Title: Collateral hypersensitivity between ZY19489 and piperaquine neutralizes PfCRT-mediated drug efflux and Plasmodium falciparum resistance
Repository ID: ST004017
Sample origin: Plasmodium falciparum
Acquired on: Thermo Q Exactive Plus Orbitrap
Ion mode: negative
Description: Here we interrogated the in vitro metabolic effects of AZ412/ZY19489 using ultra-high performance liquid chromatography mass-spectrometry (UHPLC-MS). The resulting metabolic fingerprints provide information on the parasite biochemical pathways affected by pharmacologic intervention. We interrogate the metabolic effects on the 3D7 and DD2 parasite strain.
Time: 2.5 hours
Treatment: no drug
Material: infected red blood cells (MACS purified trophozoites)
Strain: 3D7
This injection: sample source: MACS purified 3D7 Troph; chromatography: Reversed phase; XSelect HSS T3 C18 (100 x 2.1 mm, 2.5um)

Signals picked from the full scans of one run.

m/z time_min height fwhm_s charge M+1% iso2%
310.204 19.16 9.8e6 5 1 19 1
385.272 19.16 3.1e6 6 1 22 2
395.293 19.16 6.1e5 10 1 27 -
328.287 19.18 6.6e5 6 1 21 -
329.246 19.18 5.8e5 7 1 18 -
312.292 19.21 5.6e6 6 1 20 2
381.277 19.21 1.0e6 6 1 23 -
374.310 19.22 1.0e6 5 1 22 -
254.177 19.26 2.2e6 6 1 15 -
326.235 19.27 9.2e6 5 1 20 2
312.219 19.27 7.8e5 7 1 19 -
396.324 19.27 6.3e5 5 1 24 -
280.193 19.28 4.5e6 6 1 18 1
354.230 19.28 3.7e6 5 1 20 2
266.213 19.28 2.6e6 5 1 17 -
300.219 19.28 9.4e5 8 1 18 -
383.257 19.29 1.3e6 10 1 22 -
282.208 19.30 2.1e6 7 1 17 -
416.023 19.31 5.8e6 5 1 9 4
399.324 19.32 4.8e6 6 1 24 3
340.214 19.32 2.0e6 11 1 19 2
284.188 19.32 7.0e5 7 1 18 -
266.177 19.32 6.4e5 18 1 19 -
296.188 19.33 6.7e6 5 1 17 1
293.177 19.33 2.4e6 5 1 19 -
359.256 19.33 2.0e6 6 1 18 -
295.204 19.33 1.1e6 9 1 18 -
284.224 19.33 9.4e5 9 1 18 -
335.212 19.33 6.4e5 9 1 14 30
310.204 19.34 3.4e6 6 - - -
256.193 19.34 1.7e6 9 1 16 -
402.213 19.34 6.6e5 5 1 16 -
278.177 19.37 7.0e5 7 1 17 -
312.292 19.38 6.5e6 10 1 20 2
369.241 19.38 3.1e6 5 1 22 -
374.310 19.38 1.1e6 10 1 19 -
397.308 19.39 7.1e5 7 1 25 -
353.246 19.40 4.1e6 5 1 21 2
348.267 19.40 4.1e6 6 1 22 2
384.244 19.41 8.0e5 5 1 19 30
373.272 19.42 7.0e5 11 1 21 -
276.161 19.43 1.4e6 5 1 18 -
342.303 19.43 8.3e5 8 1 24 -
428.314 19.43 6.9e5 6 1 22 -
343.261 19.44 9.3e6 5 1 20 2
459.204 19.44 9.5e5 5 1 26 -
473.220 19.45 1.8e7 5 1 30 5
342.230 19.45 3.4e6 7 1 18 2
269.188 19.45 1.5e6 5 1 14 -
318.185 19.45 1.2e6 6 1 17 33
326.235 19.48 3.5e6 5 1 19 1
314.198 19.51 1.4e6 5 1 17 -
360.241 19.52 7.9e5 7 1 21 -
325.251 19.52 6.8e5 5 1 17 -
265.229 19.52 6.3e6 5 1 17 1
341.246 19.52 1.8e6 6 1 20 -
380.245 19.52 1.6e6 6 1 21 -
300.219 19.54 1.1e6 10 1 16 -
422.296 19.55 6.1e5 6 1 23 -
326.307 19.56 3.4e7 5 1 22 2
388.325 19.56 5.4e6 6 1 23 2
472.290 19.56 2.8e6 6 - - -
256.193 19.56 2.0e6 6 1 16 -
387.329 19.56 1.3e6 5 1 20 93
653.622 19.56 9.5e5 4 1 45 11
367.261 19.57 7.8e7 6 1 22 3
473.286 19.57 5.8e6 6 1 20 3
735.530 19.57 4.3e6 4 1 44 9
320.224 19.58 6.2e5 7 1 21 -
324.219 19.59 7.2e5 7 1 21 -
408.240 19.59 6.0e5 6 1 26 -
395.293 19.60 4.9e6 6 1 26 3
362.236 19.60 8.0e5 6 1 24 -
366.303 19.61 6.6e5 5 1 20 -
677.488 19.62 1.5e6 4 1 41 8
268.193 19.63 1.8e7 5 1 16 1
374.217 19.63 1.3e6 5 1 14 -
373.221 19.63 6.0e5 5 1 15 31
537.392 19.63 5.7e5 4 1 32 -
447.136 19.64 3.1e6 5 1 21 2
299.235 19.64 1.8e6 19 1 17 -
383.256 19.64 1.6e6 6 1 23 -
578.419 19.64 1.1e6 3 1 32 7
309.219 19.65 4.5e6 5 1 17 -
345.196 19.65 3.5e6 5 1 17 31
369.241 19.65 3.0e6 5 1 21 17
335.272 19.65 1.3e6 6 1 22 -
435.288 19.65 9.6e5 6 1 25 -
355.225 19.65 6.0e5 6 1 20 -
449.151 19.67 6.3e5 5 1 23 -
394.261 19.68 5.2e6 5 1 24 2
334.240 19.69 1.8e6 6 1 21 -
278.177 19.69 1.1e6 6 1 18 -
349.251 19.69 6.9e5 7 1 21 -
316.250 19.70 7.9e5 5 1 17 -
329.246 19.71 8.9e5 6 1 19 -
395.245 19.74 1.7e7 5 1 25 3
280.193 19.74 3.4e6 7 1 16 1
431.222 19.74 1.3e6 5 1 26 32
359.256 19.74 1.0e6 12 1 20 6
467.267 19.74 1.0e6 5 1 23 -
275.187 19.74 7.2e5 6 1 16 -
473.220 19.75 1.0e7 6 1 29 5
340.214 19.75 1.2e6 7 1 21 -
354.230 19.76 7.4e6 6 1 22 2
270.208 19.76 1.2e6 8 1 17 -
330.185 19.76 5.5e5 5 1 16 32
342.230 19.77 3.0e6 7 1 20 2
722.560 19.77 6.7e5 4 1 47 10
337.287 19.78 2.2e6 5 1 23 -
266.213 19.78 1.2e6 6 1 18 -
740.513 19.78 6.5e5 5 1 47 12
330.230 19.79 6.6e5 14 1 18 -
326.308 19.80 2.7e7 6 1 22 2
388.326 19.80 4.6e6 6 1 21 2
409.345 19.80 3.1e6 9 1 26 4
432.332 19.80 1.4e6 5 1 20 -
387.329 19.80 1.2e6 5 1 14 80
382.261 19.80 7.8e5 8 1 22 -
431.336 19.80 7.1e5 5 1 14 40
350.235 19.80 7.1e5 13 1 21 -
422.296 19.80 5.7e5 5 1 20 -
437.340 19.81 2.9e6 6 1 27 4
252.161 19.81 9.4e5 6 1 14 -
357.314 19.82 8.8e5 5 1 21 -
381.277 19.83 5.0e6 5 1 23 2
487.302 19.83 5.7e5 5 1 21 -
254.213 19.85 1.9e6 5 1 15 -
369.277 19.85 8.7e5 8 1 22 -
313.251 19.85 5.8e5 6 1 18 -
341.246 19.87 1.6e6 6 1 21 -
512.408 19.88 7.5e5 4 1 29 -
336.202 19.89 5.2e6 5 1 13 1
335.206 19.89 2.6e6 5 1 10 27
292.195 19.89 2.0e6 5 1 12 5
461.361 19.89 1.2e6 3 1 28 -
644.383 19.89 9.0e5 4 1 41 10
326.166 19.89 6.2e5 5 1 12 -
277.182 19.90 3.9e6 5 1 19 -
616.364 19.91 2.5e6 4 1 32 6
337.251 19.92 6.7e5 6 1 22 -
565.424 19.93 9.5e5 5 1 31 -
445.201 19.94 2.0e7 5 1 24 4
668.396 19.94 2.4e6 4 1 42 9
316.250 19.94 1.7e6 5 1 20 -
421.157 19.94 1.4e6 5 1 21 34
431.186 19.94 1.3e6 5 1 22 -
387.237 19.94 7.0e5 5 1 13 29
352.251 19.94 7.0e5 8 1 22 -
282.208 19.95 1.7e7 5 1 18 1
394.261 19.95 8.1e6 5 1 24 2
388.234 19.95 1.4e6 5 1 15 -
368.246 19.95 6.1e5 11 1 19 -
370.217 19.95 6.0e5 5 1 27 36
380.246 19.95 5.8e5 6 - - -
312.219 19.97 2.3e6 9 1 19 -
360.241 19.97 1.9e6 5 1 20 -
277.146 19.97 1.0e6 7 1 18 -
272.224 19.98 1.1e6 5 1 17 -
396.277 19.99 2.3e6 7 1 24 4
359.257 20.03 1.0e6 6 1 19 6
427.319 20.03 7.2e5 7 1 24 -
323.235 20.06 9.6e5 5 1 22 -
383.257 20.06 8.3e5 6 1 21 -
453.372 20.07 2.4e6 6 1 26 4
399.288 20.07 6.8e5 13 1 22 -
343.262 20.08 1.6e6 6 1 21 3
413.304 20.08 1.5e6 6 1 24 -
353.282 20.08 9.0e5 10 1 20 -
263.214 20.09 7.8e6 5 1 17 1
257.167 20.09 1.1e6 5 1 15 -
332.246 20.10 1.6e6 5 1 18 -
428.875 20.10 1.4e6 4 1 9 77
488.897 20.10 1.3e6 5 1 12 87
357.241 20.10 7.4e5 5 1 18 -
426.878 20.10 7.4e5 4 1 9 -
299.191 20.10 7.2e5 5 1 18 32
486.900 20.10 6.7e5 4 1 13 -
302.235 20.10 5.7e5 5 1 16 -
371.329 20.13 4.0e6 6 1 23 2
409.309 20.13 2.0e6 6 1 25 3
325.251 20.14 5.7e6 5 1 20 1
284.224 20.14 3.0e6 9 1 18 -
277.146 20.14 8.2e5 5 1 19 -
265.229 20.14 7.7e5 5 1 17 -
337.287 20.14 7.6e5 8 1 24 -
427.283 20.15 6.5e5 10 1 24 -
282.208 20.17 5.5e6 5 1 17 2
342.230 20.17 3.3e6 5 1 20 2
328.214 20.17 1.6e6 5 1 19 -
318.185 20.17 1.2e6 5 1 18 34
299.235 20.18 2.0e6 6 1 17 -
335.212 20.18 1.5e6 6 1 17 31
324.219 20.19 1.5e6 6 1 21 -
554.529 20.19 9.0e5 7 1 34 7
368.246 20.19 8.8e5 6 1 21 -
358.261 20.21 1.1e6 6 1 20 -
292.193 20.22 1.5e6 5 1 19 -
463.320 20.22 6.3e5 6 1 26 -
425.304 20.23 3.6e6 5 1 26 3
344.246 20.23 1.5e6 17 1 20 4
361.272 20.23 7.3e5 5 1 19 -
332.224 20.24 9.1e5 5 1 21 -
351.267 20.25 7.7e6 5 1 22 2
310.240 20.26 1.0e6 5 1 21 -
393.278 20.29 1.1e6 6 1 26 -
356.246 20.30 1.9e6 5 1 20 -
413.105 20.30 5.8e5 5 1 21 -
394.309 20.32 1.8e6 6 1 24 -
370.265 20.32 9.1e5 5 1 21 35
380.246 20.32 5.8e5 6 1 22 -
473.220 20.33 5.3e6 11 1 29 5
411.288 20.33 1.8e6 10 1 26 -
387.244 20.33 5.5e5 10 1 22 30
435.288 20.35 5.8e5 7 1 22 -
326.235 20.35 2.0e7 6 1 20 2
568.544 20.35 8.9e5 8 1 35 6
266.213 20.35 7.1e5 6 1 18 -
369.277 20.36 1.8e6 6 1 21 -
401.304 20.36 6.8e5 9 1 24 -
270.208 20.37 4.6e6 5 1 16 -
423.324 20.37 2.2e6 6 1 26 4
389.259 20.37 2.2e6 6 1 19 31
401.340 20.37 1.3e6 9 1 24 -
463.320 20.37 1.1e6 6 1 27 -
417.324 20.37 1.0e6 15 1 23 -
375.267 20.37 8.8e5 5 1 25 17
359.257 20.37 8.3e5 6 1 18 -
413.304 20.38 6.9e6 7 1 24 3
415.319 20.38 1.2e6 13 1 23 -
376.233 20.38 5.9e5 5 - - -
391.275 20.38 5.5e5 7 1 18 26
265.149 20.41 2.3e6 5 1 14 4
371.293 20.41 6.4e5 11 1 21 -
342.230 20.44 1.9e6 5 1 19 -
343.262 20.45 1.2e6 9 1 20 -
353.282 20.45 8.8e5 12 1 22 -
399.288 20.46 5.2e6 6 1 23 3
302.235 20.46 9.4e5 5 1 16 -
354.266 20.46 7.2e5 6 1 19 -
339.267 20.46 6.8e5 5 1 21 -
297.154 20.48 6.4e5 6 1 17 -
269.213 20.50 6.9e5 6 1 17 -
457.403 20.51 7.0e5 14 1 27 -
343.298 20.52 1.8e6 5 1 21 -
357.277 20.54 1.7e6 9 1 20 -
425.340 20.55 1.1e6 6 1 26 -
340.215 20.56 3.2e6 5 1 20 -
280.193 20.56 1.9e6 5 1 16 -
393.350 20.56 7.5e5 5 1 25 -
340.251 20.57 3.0e6 5 1 20 2
453.372 20.57 2.6e6 6 1 28 4
397.309 20.57 7.3e5 6 1 23 -
355.298 20.57 5.7e5 6 1 22 -
425.304 20.58 1.3e6 11 1 25 4
359.257 20.59 8.3e5 6 1 17 -
365.282 20.59 6.8e5 6 1 22 -
344.246 20.60 1.1e6 6 1 20 -
463.320 20.61 6.5e5 6 1 27 -
481.403 20.61 6.4e5 14 1 32 -
298.204 20.64 6.5e5 5 1 18 -
484.414 20.65 7.0e5 6 1 27 -
346.261 20.65 6.5e5 5 1 18 -
385.345 20.70 6.6e5 5 1 24 -
427.283 20.71 8.3e5 8 1 22 8
337.288 20.72 3.9e6 10 1 22 2
415.320 20.73 1.7e6 6 1 24 -
399.305 20.73 5.7e5 10 1 28 -
269.224 20.74 1.4e6 8 1 18 -
357.277 20.74 5.7e5 8 1 21 -
386.293 20.75 1.6e6 5 1 23 3
412.272 20.75 1.1e6 5 1 23 -
284.224 20.75 7.6e5 6 1 19 -
469.439 20.77 7.5e5 9 1 34 -
385.309 20.78 5.3e6 5 1 23 3
441.335 20.78 1.6e6 9 1 25 3
311.170 20.79 1.3e6 8 1 19 4
438.361 20.80 1.6e6 8 1 28 4
281.224 20.83 1.4e6 6 1 17 -
371.293 20.86 7.8e6 5 1 22 2
433.311 20.86 1.2e6 5 1 22 -
477.318 20.86 1.1e6 5 1 22 -
476.321 20.86 5.6e5 5 - - -
449.304 20.88 8.6e5 5 1 26 -
334.240 20.89 8.0e5 5 1 21 -
345.277 20.90 9.4e5 6 1 19 -
284.224 20.93 6.4e6 5 1 17 1
421.309 20.93 7.6e5 6 1 25 -
390.250 20.93 7.2e5 5 1 17 29
359.257 20.93 6.2e5 6 1 19 -
467.351 20.94 5.9e5 23 1 28 -
428.315 20.95 5.1e6 5 1 24 3
367.298 20.96 5.7e5 5 1 22 -
455.424 21.00 2.2e6 9 1 29 4
443.387 21.00 9.4e5 5 1 25 -
429.335 21.00 8.8e5 6 1 25 -
283.240 21.01 1.8e7 5 1 18 1
345.258 21.01 1.4e6 5 1 19 -
389.266 21.01 8.0e5 5 1 21 -
353.319 21.01 7.9e5 6 1 22 -
413.304 21.02 1.4e6 7 1 25 3
389.293 21.05 1.9e6 8 1 20 4
296.224 21.06 6.3e5 5 1 19 -
455.388 21.07 1.8e6 6 1 28 4
400.309 21.07 1.7e6 5 1 25 3
483.382 21.07 6.3e5 6 1 29 -
293.180 21.09 1.4e6 5 1 15 4
354.267 21.09 1.2e6 8 1 21 -
270.209 21.12 6.6e5 5 1 18 -
325.186 21.13 1.5e6 7 1 19 5
355.298 21.14 5.9e5 8 1 23 -
344.246 21.16 3.4e6 5 1 21 2
481.403 21.18 1.3e6 6 1 30 5
401.304 21.18 6.9e5 8 1 22 -
413.377 21.21 4.7e6 5 1 26 3
475.394 21.21 9.0e5 6 1 28 -
438.361 21.22 4.7e6 6 1 27 4
397.309 21.22 3.2e6 6 1 24 3
283.240 21.23 9.1e6 6 1 18 -
425.304 21.23 7.1e5 6 1 24 5
428.351 21.25 1.7e6 5 1 27 4
469.366 21.25 7.0e5 19 1 28 -
272.224 21.26 2.5e6 5 1 16 -
369.277 21.26 6.8e5 8 1 22 -
378.249 21.26 6.4e5 5 1 15 -
297.244 21.30 9.0e5 6 1 21 -
443.387 21.30 6.1e5 6 1 25 -
400.308 21.32 5.4e6 5 1 24 3
371.293 21.32 1.8e6 5 1 23 2
376.264 21.32 7.1e5 5 1 21 31
255.234 21.33 7.8e6 9 1 17 1
646.191 21.33 6.9e6 7 1 42 9
415.319 21.33 2.1e6 6 1 23 -
355.298 21.33 5.9e5 6 1 23 -
674.186 21.34 8.2e6 8 1 44 9
632.175 21.34 2.1e6 7 1 39 13
317.252 21.34 8.0e5 8 1 18 -
319.229 21.39 6.7e5 8 1 22 -
299.260 21.40 6.5e5 9 1 19 -
431.314 21.41 6.3e5 5 1 21 -
427.319 21.42 7.4e5 12 1 25 -
403.308 21.43 5.7e5 12 1 16 -
417.324 21.44 1.4e7 12 1 25 4
413.377 21.45 7.7e6 7 1 26 3
475.394 21.45 2.0e6 7 1 26 4
467.351 21.45 7.4e5 12 1 27 -
393.280 21.45 6.7e5 12 1 23 30
290.177 21.45 6.5e5 5 1 19 -
272.224 21.46 1.1e6 5 1 17 -
526.461 21.47 6.2e5 9 1 34 -
397.309 21.50 1.2e6 7 1 24 3
481.403 21.51 1.4e6 6 1 29 4
432.386 21.51 9.1e5 10 1 31 5
339.201 21.51 7.5e5 7 1 20 4
457.403 21.56 1.2e6 8 1 28 4
415.320 21.57 3.0e6 6 1 24 -
391.275 21.57 1.1e6 6 1 22 30
355.298 21.57 5.6e5 6 1 22 -
438.360 21.61 9.7e6 7 1 29 4
414.317 21.61 5.6e5 6 - - -
284.224 21.63 2.8e6 5 1 17 1
427.392 21.64 3.0e7 6 1 28 4
489.410 21.65 6.7e6 6 1 26 4
488.413 21.65 1.6e6 6 - - -
483.382 21.65 1.3e6 6 1 30 4
533.416 21.65 1.0e6 6 1 29 4
523.380 21.65 9.5e5 6 1 26 -
509.395 21.65 6.0e5 7 1 28 -
254.250 21.66 1.4e6 6 1 18 -
354.266 21.69 8.8e5 9 1 24 -
413.377 21.77 1.0e7 5 1 27 4
475.395 21.77 2.2e6 5 1 25 4
337.288 21.77 1.5e6 10 1 21 7
483.382 21.81 1.9e6 5 1 27 4
385.346 21.84 9.0e5 5 1 24 -
413.305 21.84 8.9e5 7 1 23 -
469.439 21.87 2.3e6 9 1 30 5
455.388 21.91 7.0e5 19 1 27 4
469.404 21.93 6.9e5 7 1 29 4
283.265 21.96 5.9e6 11 1 20 2
345.283 21.96 7.5e5 11 1 20 -
281.250 22.02 2.1e6 10 1 20 -
415.356 22.05 7.6e5 10 1 24 -
489.410 22.06 7.7e6 6 1 26 4
427.392 22.07 3.2e7 6 1 29 4
488.414 22.07 1.8e6 6 - - -
254.250 22.07 1.7e6 6 1 18 1
523.380 22.07 1.1e6 6 1 27 -
533.416 22.07 9.1e5 6 1 27 5
509.395 22.08 7.5e5 7 1 26 5
400.309 22.13 6.6e5 7 1 25 4
415.320 22.14 3.5e6 6 1 24 4
355.298 22.14 1.1e6 6 1 22 -
318.245 22.28 8.5e5 6 1 21 -
340.251 22.29 7.5e5 6 1 21 -
471.383 22.30 8.2e5 9 1 26 4
457.404 22.35 5.6e5 7 1 26 4
473.285 22.45 1.2e7 6 1 31 5
